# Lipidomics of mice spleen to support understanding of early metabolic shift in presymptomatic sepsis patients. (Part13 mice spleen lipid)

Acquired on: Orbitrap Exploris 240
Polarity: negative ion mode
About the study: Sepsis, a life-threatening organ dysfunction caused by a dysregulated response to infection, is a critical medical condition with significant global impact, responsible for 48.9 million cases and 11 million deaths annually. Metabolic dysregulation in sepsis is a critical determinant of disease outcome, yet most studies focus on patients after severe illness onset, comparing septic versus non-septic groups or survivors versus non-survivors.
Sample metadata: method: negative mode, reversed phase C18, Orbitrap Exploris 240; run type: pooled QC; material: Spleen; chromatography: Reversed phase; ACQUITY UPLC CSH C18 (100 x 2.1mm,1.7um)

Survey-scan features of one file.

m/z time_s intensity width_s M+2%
1042.242 629 7.6e6 12 -
1044.241 629 7.2e6 11 33
241.056 629 6.7e6 10 -
224.027 629 6.5e6 10 -
225.025 629 5.1e6 10 -
1052.250 629 4.3e6 12 51
1025.253 630 3.1e8 10 91
239.060 630 6.4e7 10 -
387.097 630 2.0e7 10 17
766.539 630 3.5e7 11 13
1017.223 630 1.8e7 13 47
1016.225 630 1.4e7 12 -
1015.224 630 1.4e7 14 -
1051.249 630 3.9e6 12 -
1093.240 631 3.5e6 13 -
595.101 636 4.8e6 10 41
1096.217 637 7.6e6 27 60
1116.139 638 3.7e6 26 48
1106.110 639 4.4e6 35 64
893.155 639 5.1e6 10 80
965.195 639 4.7e6 11 92
742.539 656 4.8e6 11 13
750.544 661 5.5e6 11 13
774.544 662 3.5e6 12 -
790.596 665 3.2e6 16 -
1025.162 669 7.7e6 18 99
743.139 683 7.0e6 10 59
996.077 687 4.9e6 3 102
988.046 687 4.2e6 10 53
1006.106 687 3.9e6 3 69
750.544 716 8.3e6 12 12
1011.200 725 9.9e6 11 88
1025.162 733 5.1e6 13 96
1035.231 751 6.8e6 14 70
1025.162 752 5.9e6 10 94
1046.124 752 3.3e6 18 -
1081.178 765 5.0e6 14 65
1001.172 765 4.7e6 12 -
1011.200 765 1.5e7 12 89
1003.170 765 5.4e6 12 52
1079.188 765 4.5e6 14 -
1092.058 765 3.5e6 12 65
794.570 768 3.7e6 12 14
1102.087 781 3.8e6 10 50
593.122 788 8.0e6 3 35
1169.242 790 5.8e6 8 80
1167.258 790 3.9e6 5 -
1099.272 791 5.4e8 4 103
239.060 791 1.9e8 4 -
223.028 791 1.5e8 4 -
313.078 791 7.2e7 4 12
1091.241 791 3.9e7 4 58
1090.244 791 3.1e7 4 -
1089.243 791 2.8e7 4 -
387.097 791 2.6e7 4 17
240.058 791 2.3e7 4 7
1115.211 791 2.2e7 5 92
224.027 791 2.1e7 4 7
241.056 791 1.9e7 4 -
225.025 791 1.7e7 4 -
202.079 791 1.6e7 5 -
297.047 791 1.2e7 4 -
1116.267 791 9.8e6 4 107
203.087 791 5.0e6 5 -
1125.269 791 4.3e6 4 95
298.047 791 3.3e6 4 -
1161.218 791 3.2e6 3 -
1025.162 792 6.1e7 5 94
1071.167 792 3.4e7 5 87
965.195 792 1.2e8 4 -
966.195 792 1.2e8 4 54
875.145 792 4.6e7 4 76
893.155 792 8.5e6 8 74
803.105 792 8.0e6 5 71
936.112 792 3.5e6 5 44
1086.220 793 7.4e6 4 54
744.554 793 6.6e6 5 -
1085.219 793 6.1e6 3 -
1011.200 795 2.1e7 5 87
1085.129 795 7.8e6 8 104
1161.219 797 5.8e6 5 -
1161.219 803 3.6e6 4 -
1025.162 804 1.2e8 6 95
778.575 805 8.1e6 4 13
935.111 805 5.7e6 6 68
1139.154 805 5.1e6 5 85
1063.137 805 4.3e6 5 65
1061.139 805 3.7e6 5 -
951.234 806 2.1e7 3 77
995.260 806 3.5e6 3 85
1011.201 807 4.5e7 8 85
1079.188 807 7.2e6 6 90
1003.170 808 1.0e7 6 50
1001.171 809 8.2e6 6 -
969.191 810 4.1e7 4 18
878.143 810 2.3e7 4 -
1030.183 810 3.2e6 4 32
1102.087 810 3.2e6 5 37
941.205 812 1.0e7 3 106
1019.221 812 7.4e6 3 79
743.139 812 7.0e6 3 -
951.234 812 1.3e8 4 82
815.178 812 1.2e7 4 -
816.179 812 1.1e7 4 41
905.228 812 1.0e7 4 77
593.122 812 6.1e6 4 36
745.138 812 3.7e6 4 26
965.195 814 2.1e8 4 87
875.145 814 7.9e7 4 74
803.105 814 1.5e7 4 60
893.155 814 1.1e7 4 73
1011.200 815 5.9e7 4 86
1072.168 815 3.4e6 4 64
778.575 815 3.3e6 4 -
857.675 816 2.6e7 5 17
202.079 816 1.5e7 5 -
1190.283 816 8.4e6 4 100
1243.268 816 7.3e6 5 48
298.047 816 4.1e6 3 -
203.087 816 4.1e6 5 -
1173.291 817 4.7e8 3 -
223.028 817 1.6e8 3 -
239.060 817 1.6e8 3 -
313.078 817 8.3e7 3 14
1165.262 817 2.2e7 4 57
240.059 817 2.1e7 3 8
224.027 817 2.1e7 4 -
1164.265 817 1.7e7 3 -
297.047 817 1.7e7 4 -
225.025 817 1.6e7 4 -
241.056 817 1.6e7 4 -
1163.266 817 1.5e7 4 -
387.097 817 1.2e7 3 17
1241.276 817 4.8e6 5 -
1174.466 817 3.6e6 3 -
1176.182 817 1.9e7 10 78
1087.128 817 1.0e7 7 35
1085.128 817 8.5e6 8 -
815.178 818 2.5e7 3 67
743.139 818 1.8e7 3 55
1175.183 818 1.5e7 10 -
831.659 818 7.4e6 4 16
593.122 818 4.3e6 5 -
906.229 818 3.6e6 5 -
907.227 818 3.3e6 4 -
1115.212 819 7.0e7 7 105
1025.161 819 4.3e7 8 98
1097.202 819 5.0e6 8 94
1229.205 819 4.5e6 5 -
1161.226 821 6.2e6 5 64
1159.238 821 3.5e6 4 -
1277.100 822 4.1e6 6 -
1019.221 825 3.9e6 5 80
815.178 826 4.0e7 5 66
593.122 826 2.3e7 5 38
905.228 826 2.3e7 5 78
743.139 826 9.5e6 7 60
639.128 826 9.0e6 4 43
941.205 826 5.4e6 5 104
1153.187 827 3.2e6 5 -
949.163 828 3.5e6 5 88
1093.221 830 3.6e6 4 52
1101.254 830 3.5e6 3 90
965.195 831 3.1e7 4 86
1056.246 831 1.4e7 4 61
854.672 831 1.3e7 4 19
875.145 831 9.6e6 4 69
1235.144 831 7.5e6 4 -
1169.237 831 3.3e6 4 101
828.656 832 5.3e6 4 18
690.604 834 1.0e7 4 13
743.139 835 5.2e7 4 58
965.195 835 4.4e7 5 79
875.144 835 9.9e6 5 67
1247.310 836 3.4e8 3 -
223.028 836 1.0e8 3 -
313.078 836 7.2e7 3 13
239.060 836 6.8e7 3 -
1055.245 836 3.7e7 4 95
1239.279 836 2.7e7 4 67
1237.280 836 1.9e7 3 -
297.047 836 1.7e7 3 -
202.079 836 1.2e7 5 -
225.025 836 1.1e7 3 -
1264.298 836 1.0e7 5 -
240.058 836 8.8e6 3 -
387.097 836 8.7e6 3 17
241.056 836 7.4e6 3 -
1315.294 836 4.1e6 5 -
298.047 836 3.9e6 3 -
951.233 836 3.8e6 4 77
203.087 836 3.6e6 4 -
1025.161 836 2.9e7 5 100
567.088 836 1.4e7 3 31
224.027 836 1.3e7 3 7
1098.202 836 5.8e6 5 67
1097.200 836 5.3e6 5 -
521.083 836 4.8e6 3 26
1115.212 837 6.9e7 5 106
1205.173 838 4.2e6 6 -
